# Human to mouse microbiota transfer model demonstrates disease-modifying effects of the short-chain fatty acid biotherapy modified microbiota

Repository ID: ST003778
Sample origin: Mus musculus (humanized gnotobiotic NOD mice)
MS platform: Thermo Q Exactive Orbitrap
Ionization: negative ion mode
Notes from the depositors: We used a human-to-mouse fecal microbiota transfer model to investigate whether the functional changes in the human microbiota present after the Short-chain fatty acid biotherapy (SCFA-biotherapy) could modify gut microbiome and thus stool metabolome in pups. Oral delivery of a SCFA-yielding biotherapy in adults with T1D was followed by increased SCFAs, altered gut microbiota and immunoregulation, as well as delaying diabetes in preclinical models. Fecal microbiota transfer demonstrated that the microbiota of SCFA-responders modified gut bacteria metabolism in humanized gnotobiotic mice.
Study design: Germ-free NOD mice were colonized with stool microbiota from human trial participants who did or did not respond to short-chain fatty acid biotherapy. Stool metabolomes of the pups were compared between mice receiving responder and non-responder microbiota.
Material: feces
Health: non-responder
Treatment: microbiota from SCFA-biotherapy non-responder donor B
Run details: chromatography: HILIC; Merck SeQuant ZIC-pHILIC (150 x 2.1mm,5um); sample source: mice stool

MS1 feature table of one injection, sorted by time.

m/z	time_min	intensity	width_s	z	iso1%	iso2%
353.1968	4.91	9.8e5	14	-	-	-
379.1025	4.91	5.8e5	7	-	-	-
121.0293	4.91	5.5e5	9	-	-	-
367.1766	4.91	5.5e5	10	-	-	-
341.1177	4.92	1.8e6	12	-	-	-
444.2609	4.92	1.1e6	9	-	-	-
301.1430	4.92	1.0e6	18	-	-	-
422.2631	4.92	7.4e5	13	-	-	-
335.0773	4.92	7.4e5	30	-	-	-
493.3360	4.92	6.8e5	12	-	-	-
465.3234	4.94	1.2e6	7	-	-	-
271.1298	4.94	9.5e5	15	-	-	-
378.2021	4.94	8.9e5	16	-	-	-
520.3321	4.94	8.9e5	4	-	-	-
239.1122	4.94	8.7e5	18	-	-	-
348.1084	4.94	8.7e5	8	-	-	-
619.4217	4.94	8.6e5	14	-	-	-
515.1224	4.94	7.6e5	22	-	-	-
433.3323	4.94	7.6e5	13	-	-	-
475.3716	4.94	6.6e5	5	-	-	-
425.2899	4.95	1.4e6	10	-	-	-
425.2190	4.95	1.1e6	16	-	-	-
279.2739	4.95	9.0e5	14	-	-	-
815.5668	4.95	8.8e5	6	-	-	-
289.1115	4.95	8.7e5	14	-	-	-
405.2239	4.95	8.6e5	14	-	-	-
347.0771	4.95	7.5e5	25	-	-	-
375.1029	4.95	6.2e5	5	-	-	-
347.2440	4.97	1.8e6	7	-	-	-
357.1670	4.97	1.6e6	10	-	-	-
293.1333	4.97	1.5e6	5	-	-	-
314.2087	4.97	1.3e6	11	-	-	-
324.1574	4.97	1.3e6	15	-	-	-
200.0927	4.97	1.2e6	27	-	-	-
244.1745	4.97	9.8e5	13	-	-	-
311.1615	4.97	9.6e5	5	-	-	-
303.2177	4.97	7.9e5	12	-	-	-
241.0990	4.97	7.5e5	7	-	-	-
466.2915	4.98	2.7e6	9	-	-	-
300.1930	4.98	2.7e6	8	-	-	-
431.2519	4.98	2.4e6	6	-	-	-
195.0855	4.98	2.3e6	7	-	-	-
215.6175	4.98	2.3e6	5	-	-	-
228.6343	4.98	2.3e6	6	-	-	-
261.1338	4.98	2.2e6	6	-	-	-
315.1446	4.98	2.2e6	7	-	-	-
241.1154	4.98	2.1e6	7	-	-	-
432.2427	4.98	2.0e6	9	-	-	-
325.1406	4.98	1.9e6	10	-	-	-
237.1132	4.98	1.9e6	15	-	-	-
317.1970	4.98	1.8e6	15	-	-	-
251.1213	4.98	1.8e6	5	-	-	-
515.2911	4.98	1.7e6	5	-	-	-
339.1806	4.98	1.6e6	10	-	-	-
223.6151	4.98	1.5e6	4	-	-	-
364.1879	4.98	1.4e6	12	-	-	-
539.2493	4.98	1.4e6	5	-	-	-
283.1309	4.98	1.3e6	6	-	-	-
360.1559	4.98	1.3e6	10	-	-	-
327.1021	4.98	1.2e6	25	-	-	-
446.2191	4.98	1.2e6	10	-	-	-
402.1951	4.98	1.1e6	10	-	-	-
235.1520	4.98	1.1e6	8	-	-	-
415.1870	4.98	1.1e6	16	-	-	-
403.2331	4.98	1.1e6	6	-	-	-
332.1210	4.98	1.1e6	6	-	-	-
289.1658	4.98	1.0e6	27	-	-	-
209.1182	4.98	1.0e6	6	-	-	-
422.1932	4.98	9.5e5	8	-	-	-
261.1708	4.98	9.4e5	12	-	-	-
204.5929	4.98	8.7e5	11	-	-	-
185.1183	4.98	8.1e5	9	-	-	-
300.1415	4.98	7.7e5	5	-	-	-
237.1243	4.98	7.5e5	35	-	-	-
338.1722	4.98	7.0e5	15	-	-	-
355.1770	4.98	7.0e5	8	-	-	-
267.1351	4.98	6.5e5	15	-	-	-
187.0976	4.98	6.1e5	23	-	-	-
318.0982	4.98	5.4e5	23	-	-	-
653.3402	5.00	2.9e6	7	1	37	-
272.0930	5.00	2.5e6	25	-	-	-
150.0974	5.00	2.5e6	5	-	-	-
341.1968	5.00	2.4e6	7	-	-	-
405.2011	5.00	2.2e6	5	2	70	-
389.1644	5.00	2.1e6	8	-	-	-
448.2375	5.00	2.0e6	6	1	40	-
271.1539	5.00	1.9e6	10	-	-	-
260.6155	5.00	1.8e6	5	-	-	-
357.1909	5.00	1.8e6	9	-	-	-
224.6086	5.00	1.7e6	5	-	-	-
214.1086	5.00	1.7e6	12	-	-	-
383.2084	5.00	1.7e6	6	-	-	-
390.1677	5.00	1.6e6	5	-	-	-
505.7442	5.00	1.5e6	5	-	-	-
192.0627	5.00	1.5e6	7	-	-	-
327.1805	5.00	1.4e6	7	-	-	-
533.2612	5.00	1.3e6	6	-	-	-
319.1311	5.00	1.3e6	10	-	-	-
834.3758	5.00	1.3e6	6	-	-	-
455.7304	5.00	1.2e6	5	-	-	-
232.6423	5.00	1.2e6	5	-	-	-
315.1815	5.00	1.2e6	5	-	-	-
489.2366	5.00	1.1e6	8	-	-	-
275.1867	5.00	1.1e6	7	-	-	-
247.5986	5.00	1.1e6	9	-	-	-
393.2646	5.00	1.1e6	8	-	-	-
261.1286	5.00	1.1e6	9	-	-	-
361.1401	5.00	1.1e6	15	-	-	-
603.3238	5.00	1.1e6	5	-	-	-
482.2875	5.00	1.0e6	5	-	-	-
154.0622	5.00	1.0e6	18	-	-	-
211.0976	5.00	1.0e6	9	-	-	-
403.2030	5.00	1.0e6	7	-	-	-
377.1970	5.00	9.4e5	9	-	-	-
200.5940	5.00	9.0e5	9	-	-	-
257.1147	5.00	9.0e5	14	-	-	-
129.0920	5.00	8.5e5	9	-	-	-
120.0123	5.00	8.3e5	15	-	-	-
359.1832	5.00	7.7e5	17	-	-	-
367.1029	5.00	7.3e5	45	-	-	-
175.0975	5.00	6.5e5	22	-	-	-
207.0667	5.00	6.2e5	7	-	-	-
414.1885	5.00	6.2e5	9	-	-	-
329.1969	5.00	5.9e5	12	-	-	-
173.1183	5.00	5.4e5	11	-	-	-
357.2140	5.01	2.4e6	11	-	-	-
450.2247	5.01	1.9e6	6	-	-	-
356.1829	5.01	1.8e6	16	-	-	-
276.6383	5.01	1.7e6	7	-	-	-
157.0869	5.01	1.5e6	8	-	-	-
232.1138	5.01	1.4e6	5	-	-	-
353.1726	5.01	1.4e6	17	-	-	-
266.1270	5.01	1.3e6	5	-	-	-
255.1354	5.01	1.3e6	13	-	-	-
318.1506	5.01	1.3e6	5	-	-	-
279.2647	5.01	1.2e6	7	-	-	-
405.1583	5.01	1.0e6	10	-	-	-
589.3080	5.01	9.7e5	5	-	-	-
343.1537	5.01	8.9e5	6	-	-	-
425.1948	5.01	8.8e5	10	-	-	-
303.1345	5.01	8.6e5	9	-	-	-
781.3489	5.01	8.5e5	7	-	-	-
367.1509	5.01	8.3e5	11	-	-	-
319.2126	5.01	8.1e5	5	-	-	-
569.3339	5.01	7.6e5	6	-	-	-
349.2017	5.01	6.9e5	18	-	-	-
313.1655	5.01	5.2e5	15	-	-	-
401.2178	5.03	1.6e6	9	-	-	-
227.1036	5.03	1.3e6	11	-	-	-
363.5725	5.03	1.0e6	6	-	-	-
317.1144	5.03	9.9e5	11	-	-	-
410.1942	5.03	9.4e5	14	-	-	-
442.1956	5.03	8.9e5	5	-	-	-
245.1392	5.03	8.2e5	45	-	-	-
373.1873	5.03	8.2e5	8	-	-	-
284.1128	5.03	7.4e5	20	-	-	-
229.1447	5.03	6.7e5	20	-	-	-
334.1763	5.03	6.0e5	9	-	-	-
253.1191	5.03	5.7e5	16	-	-	-
393.1665	5.05	2.1e6	17	-	-	-
299.1491	5.05	1.1e6	26	-	-	-
222.5930	5.05	1.1e6	7	-	-	-
360.2107	5.05	1.1e6	7	-	-	-
399.1659	5.05	1.0e6	11	-	-	-
278.1033	5.05	9.6e5	35	-	-	-
337.1411	5.05	6.1e5	17	-	-	-
639.1561	5.06	1.6e6	22	-	-	-
185.1057	5.06	1.5e6	8	-	-	-
421.1605	5.06	9.6e5	17	-	-	-
279.2074	5.06	6.7e5	8	-	-	-
237.0776	5.06	6.4e5	20	-	-	-
375.2016	5.06	6.3e5	10	-	-	-
266.1034	5.06	5.8e5	15	-	-	-
319.0741	5.08	2.3e6	23	-	-	-
316.1874	5.08	1.6e6	16	-	-	-
180.1081	5.08	1.3e6	5	-	-	-
429.2010	5.08	9.1e5	12	-	-	-
372.2168	5.08	9.0e5	20	-	-	-
318.0667	5.08	8.0e5	16	-	-	-
211.0813	5.08	6.9e5	18	-	-	-
339.1074	5.08	4.9e5	26	-	-	-
269.2487	5.08	4.8e5	9	-	-	-
342.1679	5.08	4.3e5	15	-	-	-
375.2742	5.08	4.1e5	13	-	-	-
379.2491	5.09	9.6e5	20	-	-	-
379.1024	5.09	7.1e5	30	-	-	-
510.2161	5.09	6.2e5	5	-	-	-
376.1036	5.09	5.1e5	24	-	-	-
660.3193	5.09	4.7e5	6	-	-	-
158.0948	5.11	4.7e5	5	-	-	-
413.2049	5.11	4.7e5	5	-	-	-
284.1264	5.12	1.1e6	24	-	-	-
377.0880	5.12	1.0e6	45	-	-	-
201.1132	5.12	9.6e5	29	-	-	-
220.0958	5.12	7.2e5	13	-	-	-
257.1390	5.12	7.1e5	20	-	-	-
261.1263	5.12	6.7e5	6	-	-	-
394.1702	5.12	5.8e5	14	-	-	-
186.0626	5.12	5.4e5	5	-	-	-
459.3753	5.12	4.8e5	55	-	-	-
